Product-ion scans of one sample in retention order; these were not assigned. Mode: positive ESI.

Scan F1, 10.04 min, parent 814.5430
m_z: [87.048, 99.086, 117.094, 145.091, 175.140, 200.123, 203.127, 229.147, 233.177, 255.160, 258.169, 261.171, 417.248, 475.291, 533.334, 707.464, 791.550, 812.065, 812.558, 814.538]
abundance: [20, 4, 4, 4, 3, 4, 5, 3, 3, 4, 4, 5, 3, 3, 3, 4, 3, 5, 3, 100]

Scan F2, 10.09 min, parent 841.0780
m_z: [81.037, 87.049, 117.096, 145.089, 157.127, 175.139, 200.125, 203.131, 204.135, 229.147, 233.180, 261.172, 287.188, 341.204, 649.417, 783.196, 823.560, 841.080]
abundance: [10, 100, 17, 18, 12, 11, 15, 21, 7, 7, 10, 15, 8, 7, 8, 8, 7, 11]

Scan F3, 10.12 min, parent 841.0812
m_z: [87.048, 99.087, 115.080, 117.095, 175.136, 200.125, 203.131, 226.955, 229.147, 233.179, 258.168, 261.175, 287.188, 515.321, 533.330, 591.371, 820.543, 841.088]
abundance: [100, 7, 15, 24, 18, 13, 43, 10, 10, 11, 7, 7, 7, 6, 7, 7, 6, 10]

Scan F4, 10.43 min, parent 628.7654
m_z: [117.096, 158.969, 175.135, 226.955, 233.180, 354.076, 380.823, 382.830, 438.789, 554.381, 625.412, 628.764]
abundance: [8, 14, 9, 16, 5, 9, 9, 6, 6, 6, 6, 100]

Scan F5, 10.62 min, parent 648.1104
m_z: [115.079, 117.096, 158.968, 175.039, 175.138, 186.128, 226.954, 233.179, 371.243, 382.822, 389.248, 646.427, 648.106]
abundance: [5, 9, 8, 5, 11, 6, 7, 9, 8, 6, 5, 15, 100]

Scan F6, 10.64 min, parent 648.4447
m_z: [117.094, 175.138, 186.129, 226.955, 244.170, 389.251, 621.414, 646.427, 646.931, 648.444]
abundance: [5, 4, 4, 6, 4, 5, 4, 19, 19, 100]

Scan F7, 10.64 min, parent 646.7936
m_z: [87.049, 90.981, 117.096, 157.109, 175.135, 186.124, 216.914, 226.952, 371.241]
abundance: [96, 56, 100, 61, 97, 52, 48, 91, 70]

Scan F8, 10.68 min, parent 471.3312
m_z: [135.007, 240.924, 469.315, 471.332]
abundance: [4, 4, 4, 100]

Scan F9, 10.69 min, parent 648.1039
m_z: [87.048, 90.981, 117.094, 158.967, 175.137, 215.154, 216.930, 226.955, 438.284, 450.811, 505.339, 646.430, 648.104]
abundance: [15, 10, 7, 5, 12, 5, 5, 7, 5, 5, 5, 23, 100]

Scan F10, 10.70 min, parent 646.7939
m_z: [87.049, 90.981, 117.097, 158.970, 175.137, 176.068, 409.270, 447.296, 496.841]
abundance: [100, 70, 93, 64, 64, 87, 61, 77, 58]

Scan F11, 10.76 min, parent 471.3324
m_z: [176.069, 471.331]
abundance: [6, 100]

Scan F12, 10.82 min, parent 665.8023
m_z: [87.050, 117.095, 157.126, 158.969, 175.135, 203.134, 226.957, 336.070, 371.240, 663.456]
abundance: [61, 51, 20, 100, 18, 22, 84, 26, 19, 28]

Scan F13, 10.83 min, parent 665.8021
m_z: [87.048, 90.980, 115.082, 117.096, 158.970, 175.138, 226.957, 233.179, 291.219, 417.262, 447.293, 487.311, 651.779, 663.435]
abundance: [54, 26, 15, 43, 48, 41, 100, 22, 14, 14, 17, 15, 16, 15]

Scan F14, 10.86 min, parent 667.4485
m_z: [87.048, 90.982, 117.094, 158.969, 175.138, 203.134, 216.925, 226.955, 261.174, 389.254, 417.247, 475.277, 646.428, 651.780, 667.453]
abundance: [23, 6, 4, 12, 4, 7, 4, 19, 5, 5, 5, 4, 6, 5, 100]

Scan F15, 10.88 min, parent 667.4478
m_z: [87.048, 90.981, 117.094, 157.106, 158.968, 175.136, 203.129, 226.956, 261.172, 394.242, 417.249, 467.312, 525.358, 597.385, 646.935, 651.439, 651.780, 664.432, 667.453]
abundance: [28, 5, 13, 5, 18, 9, 5, 24, 5, 4, 5, 5, 4, 4, 4, 5, 6, 4, 100]

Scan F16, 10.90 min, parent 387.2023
m_z: [184.984, 341.196, 342.197, 385.264, 387.204]
abundance: [7, 25, 5, 31, 100]

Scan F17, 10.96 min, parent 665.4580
m_z: [87.048, 90.981, 117.094, 158.968, 200.122, 226.954, 233.180, 359.208, 389.247, 409.791, 591.373, 651.438, 652.113, 663.422]
abundance: [61, 17, 29, 64, 17, 100, 28, 17, 16, 23, 15, 18, 22, 35]

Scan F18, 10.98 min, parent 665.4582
m_z: [87.049, 90.981, 117.095, 158.968, 175.136, 226.956, 475.302, 505.340, 533.340, 539.360, 651.773, 662.426, 663.448, 663.924]
abundance: [74, 19, 29, 100, 26, 78, 15, 17, 18, 17, 21, 18, 22, 15]

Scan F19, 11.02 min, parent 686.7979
m_z: [87.049, 117.094, 157.126, 158.971, 175.137, 177.118, 186.125, 203.131, 226.950, 233.178, 261.172, 313.196, 371.246, 409.774, 417.250, 423.262, 447.290, 467.314, 484.774, 671.116, 671.447, 683.451, 684.948, 686.798]
abundance: [31, 15, 5, 8, 5, 6, 6, 10, 6, 10, 8, 5, 6, 6, 11, 6, 7, 6, 5, 5, 5, 6, 5, 100]

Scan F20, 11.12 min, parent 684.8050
m_z: [87.049, 99.083, 117.094, 175.136, 203.130, 226.955, 233.180, 255.157, 313.204, 371.246, 380.252, 417.249, 467.315, 475.286, 649.411, 671.121, 671.455, 681.215, 681.462]
abundance: [100, 12, 31, 32, 30, 24, 33, 12, 13, 17, 12, 13, 14, 13, 14, 20, 14, 13, 14]

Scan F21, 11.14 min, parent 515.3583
m_z: [90.981, 158.967, 176.067, 226.951, 515.356]
abundance: [5, 9, 7, 4, 100]

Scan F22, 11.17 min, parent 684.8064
m_z: [87.049, 115.081, 117.095, 157.108, 158.971, 175.138, 200.125, 203.131, 216.925, 226.953, 233.178, 359.211, 568.372, 634.586, 640.422, 670.793, 671.125, 683.249]
abundance: [100, 24, 49, 31, 23, 45, 31, 23, 37, 52, 34, 26, 20, 20, 24, 25, 59, 21]

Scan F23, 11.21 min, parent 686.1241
m_z: [87.049, 99.086, 117.095, 157.129, 158.965, 186.124, 200.125, 203.134, 216.926, 226.956, 233.177, 287.190, 414.262, 417.243, 457.281, 467.321, 481.800, 568.363, 612.409, 671.457, 683.454, 684.459, 686.119]
abundance: [39, 6, 6, 12, 10, 6, 7, 14, 7, 12, 7, 6, 6, 6, 7, 6, 6, 5, 5, 7, 7, 12, 100]

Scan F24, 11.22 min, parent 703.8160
m_z: [87.049, 117.094, 145.089, 158.969, 175.135, 200.127, 203.131, 226.956, 229.151, 233.176, 261.169, 313.196, 341.196, 362.927, 438.297, 583.391, 649.411, 669.438, 690.467, 690.805, 700.468]
abundance: [57, 13, 13, 17, 12, 14, 20, 100, 7, 13, 8, 12, 11, 18, 11, 8, 10, 7, 8, 11, 7]

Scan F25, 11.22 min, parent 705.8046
m_z: [87.049, 90.984, 117.094, 145.093, 158.968, 200.128, 203.130, 226.955, 261.172, 362.927, 417.254, 429.292, 431.280, 475.286, 496.327, 496.837, 505.345, 539.352, 612.421, 621.422, 686.130, 687.125, 699.481, 705.803]
abundance: [17, 6, 18, 7, 19, 13, 8, 71, 8, 6, 5, 5, 6, 9, 6, 6, 5, 5, 5, 5, 7, 5, 5, 100]

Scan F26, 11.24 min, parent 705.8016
m_z: [87.048, 90.981, 117.093, 158.968, 175.138, 203.129, 226.955, 229.151, 233.177, 359.205, 362.934, 380.247, 394.246, 417.247, 475.279, 496.846, 513.019, 641.431, 687.118, 690.128, 690.458, 690.805, 705.798]
abundance: [24, 5, 9, 9, 5, 9, 38, 4, 3, 3, 5, 4, 4, 5, 3, 3, 3, 3, 3, 4, 7, 3, 100]

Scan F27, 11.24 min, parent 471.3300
m_z: [135.009, 336.071, 471.331]
abundance: [6, 5, 100]

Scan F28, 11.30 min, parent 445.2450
m_z: [90.982, 175.038, 176.073, 341.195, 399.239, 400.245, 443.297, 443.337, 445.244]
abundance: [9, 7, 7, 5, 35, 13, 18, 25, 100]

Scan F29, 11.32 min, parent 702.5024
m_z: [87.048, 90.979, 117.094, 145.091, 157.126, 158.968, 175.137, 203.133, 226.955, 229.148, 291.223, 359.213, 362.930, 371.242, 417.244, 475.292, 487.333, 533.336, 626.420, 649.409, 690.130, 690.465, 698.958, 699.458, 699.954]
abundance: [47, 9, 15, 12, 9, 34, 25, 13, 100, 10, 13, 13, 9, 12, 8, 10, 8, 15, 8, 10, 9, 13, 34, 30, 11]

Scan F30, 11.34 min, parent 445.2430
m_z: [107.968, 158.967, 175.041, 176.071, 341.197, 399.240, 443.335, 445.243]
abundance: [6, 6, 5, 10, 7, 31, 17, 100]

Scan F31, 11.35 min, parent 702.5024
m_z: [81.035, 87.049, 117.095, 145.092, 157.127, 158.968, 175.134, 186.129, 200.125, 203.132, 226.927, 226.956, 233.182, 261.174, 294.944, 319.212, 359.209, 362.927, 417.245, 447.293, 533.325, 559.371, 690.144, 690.792, 698.959, 699.454, 699.966]
abundance: [13, 63, 14, 6, 7, 16, 6, 6, 12, 16, 7, 100, 7, 7, 7, 7, 6, 7, 13, 8, 7, 7, 12, 10, 46, 28, 7]

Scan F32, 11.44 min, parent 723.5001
m_z: [87.050, 90.980, 117.094, 175.141, 200.124, 203.132, 226.952, 261.179, 394.246, 467.308, 475.286, 493.652, 679.461, 705.809, 706.474, 707.459, 710.159, 720.754, 721.006, 721.155, 721.458]
abundance: [100, 22, 36, 21, 30, 59, 66, 23, 24, 36, 29, 19, 19, 25, 20, 23, 26, 32, 26, 30, 22]

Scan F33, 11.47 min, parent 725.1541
m_z: [87.048, 90.980, 117.096, 157.128, 175.139, 200.127, 203.134, 216.924, 218.927, 226.957, 258.164, 261.174, 341.201, 389.260, 417.251, 475.292, 568.379, 705.464, 707.457, 709.826, 725.153]
abundance: [21, 5, 7, 4, 3, 7, 10, 4, 4, 8, 4, 4, 4, 4, 5, 5, 4, 5, 5, 3, 100]

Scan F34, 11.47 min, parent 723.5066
m_z: [87.049, 88.054, 90.983, 158.970, 175.139, 176.069, 200.129, 203.130, 216.927, 226.956, 233.176, 255.156, 261.172, 341.190, 356.222, 409.277, 475.291, 685.964, 709.485, 709.807, 710.149, 721.000, 721.273, 721.481]
abundance: [100, 32, 26, 27, 47, 22, 52, 79, 50, 45, 39, 24, 25, 23, 29, 26, 42, 21, 33, 26, 27, 28, 23, 36]

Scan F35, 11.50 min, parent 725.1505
m_z: [81.036, 87.049, 88.051, 99.085, 117.095, 145.091, 158.967, 175.138, 200.126, 203.133, 216.924, 226.956, 261.176, 341.197, 417.249, 467.807, 475.290, 497.333, 525.358, 704.464, 705.805, 707.459, 709.473, 709.817, 725.152]
abundance: [4, 29, 5, 3, 5, 5, 3, 6, 5, 16, 3, 9, 3, 5, 7, 4, 5, 3, 4, 3, 4, 3, 3, 8, 100]

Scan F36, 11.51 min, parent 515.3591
m_z: [90.980, 158.968, 175.040, 176.069, 226.955, 469.317, 470.309, 515.357]
abundance: [7, 5, 4, 9, 3, 5, 3, 100]

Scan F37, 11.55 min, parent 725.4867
m_z: [87.048, 117.092, 158.968, 175.137, 200.125, 203.132, 216.927, 226.958, 233.177, 255.156, 261.173, 319.211, 341.195, 371.239, 394.250, 417.247, 438.297, 467.312, 533.333, 709.474, 710.000, 725.485]
abundance: [29, 6, 5, 3, 7, 9, 7, 10, 5, 4, 6, 3, 4, 3, 4, 6, 4, 3, 4, 7, 4, 100]

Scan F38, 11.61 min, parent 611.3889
m_z: [87.049, 90.978, 158.966, 200.953, 216.925, 226.953, 362.826, 588.393, 588.887, 611.390]
abundance: [6, 8, 9, 9, 7, 9, 5, 7, 6, 100]

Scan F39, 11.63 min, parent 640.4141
m_z: [87.049, 163.003, 226.954, 617.908, 637.415, 638.418, 640.411]
abundance: [11, 6, 7, 6, 5, 5, 100]

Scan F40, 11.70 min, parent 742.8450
m_z: [87.048, 99.083, 157.126, 175.139, 200.124, 203.131, 216.927, 226.952, 229.147, 261.171, 287.189, 452.290, 467.315, 724.251, 724.503, 724.806, 729.159, 739.019, 739.262, 739.510, 740.184]
abundance: [100, 33, 21, 33, 39, 50, 16, 23, 21, 24, 18, 17, 18, 22, 18, 21, 29, 20, 29, 29, 21]

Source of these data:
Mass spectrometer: impact
Method: LC-MS C18 positive ESI, maXis Impact
Run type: blank
